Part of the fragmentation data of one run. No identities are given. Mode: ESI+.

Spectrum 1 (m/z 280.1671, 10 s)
strong (>30%): 98.9763 149.0227 150.0259 158.9966 159.0314 159.9978 160.0354 201.0471 202.0499 220.0556 238.1529 280.1630
medium (5-30%): 99.9808 109.0440 113.0595 179.0803 197.1408 210.1218 219.0578 220.0956 252.1683 263.1497

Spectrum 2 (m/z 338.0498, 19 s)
strong (>30%): 177.0353 179.0325
medium (5-30%): 71.0355 73.0320 88.0611 90.0575 141.0600 230.0413 232.0309 283.0391 285.0326
weak (<5%): 105.0872 124.0348 143.0572 194.0637 196.0575

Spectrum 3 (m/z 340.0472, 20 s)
strong (>30%): 177.0431 179.0397 181.0375
medium (5-30%): 71.0386 73.0366 88.0640 90.0616 232.0445 285.0473 287.0448
weak (<5%): 105.0902 143.0620 196.0662 234.0411

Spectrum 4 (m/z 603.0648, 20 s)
strong (>30%): 177.0430 283.0500 336.0527 338.0486 391.0536 442.0628 443.0559 444.0523 497.0574 550.0581
medium (5-30%): 179.0393 230.0424 284.0453 285.0425 337.0549 389.0519 390.0596 446.0441 469.5542 470.5574 495.0633 601.0577

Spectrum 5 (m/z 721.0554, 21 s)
strong (>30%): 278.8986 292.8741 294.8730 442.9059 458.8808 540.8817 556.8536 622.8850
medium (5-30%): 112.8959 114.8932 136.9396 218.9418 260.9277 276.9018 300.9449 316.9185 440.9057 464.9536 524.9073 538.8825 580.8676 638.8537

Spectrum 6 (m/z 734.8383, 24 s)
strong (>30%): 292.8735 554.8587 636.8624 734.8365
medium (5-30%): 112.8945 136.9389 218.9442 234.9156 276.9020 300.9437 308.8504 316.9195 390.8546 456.8838 464.7823 472.8536 480.9205 496.9027 538.7146 538.8843 570.8331 652.8288

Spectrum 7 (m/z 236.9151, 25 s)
strong (>30%): 136.9406 138.9384 236.9153

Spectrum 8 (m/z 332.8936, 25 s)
strong (>30%): 136.9399 234.9168
medium (5-30%): 332.8949

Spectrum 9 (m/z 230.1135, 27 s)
strong (>30%): 195.1399 230.1163
medium (5-30%): 137.0994 139.0755 177.1328 195.1007
weak (<5%): 149.1365 159.1150 213.1083

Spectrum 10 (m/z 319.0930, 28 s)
strong (>30%): 319.0948
medium (5-30%): 136.9392 138.9374 220.9408 236.9125
weak (<5%): 94.9306 122.9213 160.8996 176.9271 218.9391 220.8996 234.9188 236.9463 258.9931 274.9084

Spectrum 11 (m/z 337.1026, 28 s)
strong (>30%): 337.1035
medium (5-30%): 140.9374 176.8759 178.8759 194.9031 236.9151 238.1200 238.9081 292.8838 292.9199
weak (<5%): 94.9281 112.8980 114.8997 136.9400 136.9758 138.9369 156.1398 172.9055 255.0569 255.0704 277.0276 277.1069

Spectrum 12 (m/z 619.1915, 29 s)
strong (>30%): 619.1948
medium (5-30%): 351.0777 425.1387 427.1383
weak (<5%): 233.0761 307.0843 333.0663 335.0883 376.9249 409.1562 409.1712 426.1356 453.1700 454.9221 455.1661 526.0983 556.8392 556.9473 558.8745 559.0221 574.9104 575.1995

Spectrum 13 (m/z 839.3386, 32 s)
strong (>30%): 425.1361 453.1668
medium (5-30%): 839.3395

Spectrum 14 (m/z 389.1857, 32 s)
strong (>30%): 105.0688 389.1895
medium (5-30%): 106.0737 121.0612 209.0828 331.0423 345.0142
weak (<5%): 69.0372 88.1110 104.0577 107.0781 122.0651 131.0620 149.0695 278.0062 283.1047 291.0825 344.9883

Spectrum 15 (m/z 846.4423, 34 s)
strong (>30%): 415.2097 432.2365
medium (5-30%): 119.0853 281.1376 846.4388
weak (<5%): 135.0801 295.1169 397.2007

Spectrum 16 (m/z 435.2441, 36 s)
strong (>30%): 418.2206
medium (5-30%): 119.0861 120.0878 121.0923 135.0791 136.0827 435.2443
weak (<5%): 137.0856 400.2078 417.2198

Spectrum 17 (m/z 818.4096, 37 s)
strong (>30%): 415.2103 432.2377
medium (5-30%): 119.0855 281.1394 387.1797 404.2050 818.4111

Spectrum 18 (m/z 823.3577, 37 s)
strong (>30%): 437.1938 823.3683
medium (5-30%): 409.1621
weak (<5%): 453.1646

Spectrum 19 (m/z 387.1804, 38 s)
strong (>30%): 105.0691 331.1292 387.1837
medium (5-30%): 121.0643 175.0141
weak (<5%): 93.0707 119.0485 147.0662 201.1255 231.0767 267.1205 275.0670 281.1004

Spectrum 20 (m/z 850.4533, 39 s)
strong (>30%): 415.2090 416.2136 417.2164 418.2181 419.2219 433.2400 434.2429 435.2452 850.4505
medium (5-30%): 119.0850 120.0886 135.0786 281.1328 432.2362 436.1788 436.2534 437.1913 438.1955 453.1655
weak (<5%): 282.1370 283.1420 454.1706

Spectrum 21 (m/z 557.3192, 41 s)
strong (>30%): 143.1172 143.1538 497.2002 557.3206
medium (5-30%): 229.0567 363.1304 437.1894 453.1607 459.1819
weak (<5%): 84.0809 155.0157 475.1456

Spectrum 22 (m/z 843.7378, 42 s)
strong (>30%): 415.2136 416.2226 429.2846 429.3158 433.2361 453.1661 783.1737 784.1970
medium (5-30%): 119.0829 412.3135 415.1986 416.2021 429.1692 429.3475 432.2419 437.1899 454.1838 455.1760 457.1717 635.7554 649.1294 782.1607

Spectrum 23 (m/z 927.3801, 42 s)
strong (>30%): 513.1772 927.3778
medium (5-30%): 453.1591 513.1223 867.3641

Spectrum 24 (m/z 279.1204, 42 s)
strong (>30%): 98.9760 149.0215 158.9961 159.0322 201.0464
medium (5-30%): 171.0384 219.0219 219.0546 219.0884
weak (<5%): 111.0448 133.0646 173.0515 196.1122 205.0818

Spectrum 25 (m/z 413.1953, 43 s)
strong (>30%): 133.0628 279.1215 413.1946
medium (5-30%): 69.0346 111.0430 119.0868 129.0565 227.0966 245.1165 263.1241 353.0234 395.1795 396.3060
weak (<5%): 93.0707 105.0691 151.0752 157.1098 395.1971

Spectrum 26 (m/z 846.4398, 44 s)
strong (>30%): 415.2102
medium (5-30%): 119.0853 281.1381 432.2371 846.4404
weak (<5%): 135.0802

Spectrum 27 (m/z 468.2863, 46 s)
strong (>30%): 468.2873
medium (5-30%): 100.1120
weak (<5%): 83.0870 161.1279 239.1454 283.1734 313.1136 387.3354 394.0876 395.0972 397.3115 409.1714 415.3216 433.3167 433.3325 451.1629 451.3321 451.3637

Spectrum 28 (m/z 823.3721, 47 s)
strong (>30%): 437.1933 823.3779
medium (5-30%): 409.1722 453.1666 455.1692
weak (<5%): 454.1704

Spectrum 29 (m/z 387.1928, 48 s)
strong (>30%): 175.0148 314.1254 331.1309 370.1855 387.1954
medium (5-30%): 83.0485 227.0434 257.0573 275.0700 313.1149
weak (<5%): 105.0687 129.0706 133.0637 145.0959 174.1319 202.1294 228.0470 231.0782 258.0594

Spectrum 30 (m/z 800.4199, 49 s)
strong (>30%): 369.1832 386.2092 415.2117
medium (5-30%): 119.0852 281.1400 313.1210 432.2391 800.4150
weak (<5%): 397.2040

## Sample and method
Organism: Homo sapiens
Sample: material: plasma; treatment: peak exercise; clinical group: healthy control; method: reversed-phase LC-MS, positive mode, QTOF
Title: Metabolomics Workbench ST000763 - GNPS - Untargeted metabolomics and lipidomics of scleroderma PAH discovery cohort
